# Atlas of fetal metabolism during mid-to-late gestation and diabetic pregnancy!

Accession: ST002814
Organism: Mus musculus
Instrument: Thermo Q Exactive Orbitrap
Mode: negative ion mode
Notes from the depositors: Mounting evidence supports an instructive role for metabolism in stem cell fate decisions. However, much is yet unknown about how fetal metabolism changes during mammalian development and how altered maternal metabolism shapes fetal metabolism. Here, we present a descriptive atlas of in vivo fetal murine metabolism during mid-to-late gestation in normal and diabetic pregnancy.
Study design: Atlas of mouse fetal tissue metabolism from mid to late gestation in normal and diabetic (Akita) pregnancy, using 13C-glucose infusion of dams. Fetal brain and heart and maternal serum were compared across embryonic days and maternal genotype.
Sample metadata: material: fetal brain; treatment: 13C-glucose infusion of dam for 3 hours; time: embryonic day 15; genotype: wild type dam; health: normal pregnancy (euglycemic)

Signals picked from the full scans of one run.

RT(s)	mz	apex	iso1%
23	182.8960	8.7e4	-
26	182.9352	9.3e4	-
26	182.9877	8.5e4	-
26	184.9317	3.0e4	-
36	185.0286	2.2e4	-
36	166.1114	2.2e4	-
40	166.0646	1.3e4	-
43	182.9914	1.0e5	-
43	182.9381	9.0e4	-
43	184.9890	3.4e4	-
43	166.0777	3.1e4	-
43	167.0525	1.8e4	-
53	184.9369	1.5e4	-
57	167.0522	1.7e4	-
60	166.1107	2.5e4	-
60	166.0646	1.2e4	-
64	105.9345	1.8e4	-
64	232.9239	1.6e4	-
67	165.9973	2.9e4	-
67	166.0305	2.8e4	-
67	166.0460	2.1e4	-
70	173.9565	1.8e4	-
74	182.9301	3.8e4	-
74	167.0526	1.9e4	-
81	182.9982	2.8e4	-
84	806.4964	2.0e5	57
84	760.5145	1.6e5	-
84	865.5005	1.6e5	60
84	808.5107	1.3e5	-
84	838.5606	1.2e5	-
84	183.0301	8.8e4	-
84	786.5289	8.1e4	-
84	416.7603	7.9e4	67
84	745.5012	7.6e4	-
84	782.4959	7.2e4	-
84	758.4958	7.1e4	-
87	772.5266	2.2e5	-
87	773.5333	1.8e5	62
87	469.2482	1.6e5	-
87	121.3211	1.4e5	-
